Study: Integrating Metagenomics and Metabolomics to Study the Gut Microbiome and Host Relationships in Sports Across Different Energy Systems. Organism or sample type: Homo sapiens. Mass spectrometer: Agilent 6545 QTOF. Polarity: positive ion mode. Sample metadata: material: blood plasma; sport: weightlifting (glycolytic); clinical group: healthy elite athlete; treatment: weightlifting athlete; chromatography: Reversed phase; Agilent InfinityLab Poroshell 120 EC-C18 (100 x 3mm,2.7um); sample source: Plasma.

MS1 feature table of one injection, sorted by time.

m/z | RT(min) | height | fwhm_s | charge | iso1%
233.117 | 8.45 | 2.3e3 | 4 | - | -
321.092 | 8.45 | 1.5e3 | 6 | - | -
644.402 | 8.47 | 1.3e3 | 7 | - | -
285.291 | 8.49 | 2.6e3 | 4 | - | -
981.392 | 8.52 | 2.5e3 | 13 | 3 | 250
77.941 | 8.52 | 1.5e3 | 27 | - | -
981.951 | 8.54 | 5.8e3 | 9 | - | -
365.278 | 8.54 | 4.6e3 | 4 | - | -
883.654 | 8.54 | 3.3e3 | 4 | - | -
357.279 | 8.54 | 3.0e3 | 7 | - | -
883.554 | 8.54 | 2.2e3 | 8 | - | -
1079.797 | 8.54 | 2.1e3 | 7 | - | -
959.609 | 8.54 | 1.8e3 | 7 | - | -
883.755 | 8.54 | 1.7e3 | 5 | - | -
883.354 | 8.54 | 1.4e3 | 5 | - | -
97.008 | 8.54 | 1.4e3 | 4 | - | -
981.614 | 8.55 | 7.2e3 | 6 | - | -
981.946 | 8.55 | 4.3e3 | 6 | - | -
981.503 | 8.55 | 4.1e3 | 6 | 3 | 146
1079.304 | 8.55 | 3.3e3 | 7 | - | -
1079.429 | 8.55 | 3.0e3 | 7 | 2 | 83
1079.674 | 8.55 | 3.0e3 | 8 | - | -
1079.180 | 8.55 | 3.0e3 | 6 | 2 | 125
1063.293 | 8.55 | 2.1e3 | 8 | 2 | 87
959.381 | 8.55 | 1.9e3 | 5 | 3 | 110
883.455 | 8.55 | 1.6e3 | 10 | 2 | 89
301.286 | 8.57 | 3.8e3 | 4 | - | -
1079.554 | 8.57 | 3.0e3 | 8 | - | -
1063.423 | 8.57 | 2.4e3 | 6 | - | -
959.493 | 8.57 | 1.6e3 | 10 | 3 | 139
959.940 | 8.57 | 1.6e3 | 5 | - | -
1063.050 | 8.57 | 1.3e3 | 5 | 2 | 170
887.653 | 8.59 | 3.0e3 | 8 | - | -
887.853 | 8.59 | 2.4e3 | 7 | - | -
1063.171 | 8.59 | 1.6e3 | 8 | 2 | 117
888.061 | 8.59 | 1.5e3 | 4 | - | -
1093.682 | 8.60 | 9.1e3 | 8 | - | -
985.833 | 8.60 | 7.4e3 | 9 | 3 | 209
1093.809 | 8.60 | 6.9e3 | 7 | - | -
971.832 | 8.60 | 6.5e3 | 9 | - | -
972.052 | 8.60 | 5.8e3 | 8 | - | -
972.164 | 8.60 | 5.4e3 | 8 | - | -
986.726 | 8.60 | 3.8e3 | 7 | - | -
1093.372 | 8.60 | 2.9e3 | 7 | - | -
972.383 | 8.60 | 2.5e3 | 7 | - | -
972.498 | 8.60 | 2.2e3 | 7 | - | -
1093.866 | 8.60 | 1.7e3 | 5 | - | -
988.608 | 8.60 | 1.6e3 | 8 | - | -
874.750 | 8.60 | 1.3e3 | 9 | - | -
884.257 | 8.60 | 1.3e3 | 13 | - | -
980.112 | 8.62 | 7.7e3 | 13 | - | -
887.453 | 8.62 | 2.6e3 | 9 | 2 | 78
874.950 | 8.62 | 2.1e3 | 6 | - | -
986.113 | 8.62 | 1.8e3 | 9 | 3 | 102
1095.927 | 8.62 | 1.6e3 | 11 | - | -
1080.426 | 8.62 | 1.6e3 | 15 | - | -
944.470 | 8.62 | 1.5e3 | 11 | - | -
147.077 | 8.62 | 1.4e3 | 11 | - | -
988.722 | 8.62 | 1.4e3 | 9 | - | -
1092.927 | 8.64 | 7.0e3 | 11 | - | -
881.653 | 8.64 | 6.6e3 | 7 | 1 | 22
416.214 | 8.64 | 5.7e3 | 8 | 1 | 23
882.353 | 8.64 | 4.5e3 | 9 | - | -
882.454 | 8.64 | 4.1e3 | 7 | - | -
971.606 | 8.64 | 3.9e3 | 10 | 3 | 209
386.290 | 8.64 | 3.5e3 | 4 | - | -
471.271 | 8.64 | 3.2e3 | 5 | - | -
702.342 | 8.64 | 3.0e3 | 8 | 1 | 52
887.553 | 8.64 | 2.9e3 | 8 | - | -
982.611 | 8.64 | 2.6e3 | 7 | 1 | 53
983.719 | 8.64 | 2.5e3 | 6 | - | -
887.348 | 8.64 | 2.4e3 | 11 | - | -
887.244 | 8.64 | 2.2e3 | 7 | 2 | 147
984.051 | 8.64 | 2.0e3 | 6 | 3 | 166
963.605 | 8.64 | 1.7e3 | 6 | - | -
978.055 | 8.64 | 1.7e3 | 7 | - | -
1083.930 | 8.64 | 1.6e3 | 11 | 2 | 70
988.493 | 8.64 | 1.3e3 | 10 | - | -
974.492 | 8.64 | 1.3e3 | 10 | - | -
1096.176 | 8.64 | 1.3e3 | 8 | - | -
985.718 | 8.65 | 5.3e3 | 11 | - | -
585.270 | 8.65 | 4.5e3 | 4 | - | -
1085.554 | 8.65 | 4.4e3 | 7 | - | -
1089.183 | 8.65 | 4.2e3 | 8 | 2 | 97
985.605 | 8.65 | 4.2e3 | 7 | 3 | 209
1000.392 | 8.65 | 3.7e3 | 7 | - | -
881.553 | 8.65 | 3.6e3 | 8 | 1 | 62
290.269 | 8.65 | 3.5e3 | 4 | - | -
1089.308 | 8.65 | 3.5e3 | 9 | - | -
971.491 | 8.65 | 3.5e3 | 8 | 2 | 61
1000.510 | 8.65 | 3.4e3 | 10 | - | -
979.277 | 8.65 | 3.4e3 | 7 | - | -
1050.414 | 8.65 | 3.3e3 | 5 | - | -
1014.392 | 8.65 | 3.1e3 | 7 | - | -
982.169 | 8.65 | 3.1e3 | 12 | 3 | 93
982.386 | 8.65 | 2.8e3 | 11 | 3 | 91
1014.522 | 8.65 | 2.7e3 | 8 | - | -
1050.160 | 8.65 | 2.7e3 | 8 | - | -
1084.050 | 8.65 | 2.6e3 | 6 | - | -
1080.673 | 8.65 | 2.4e3 | 6 | - | -
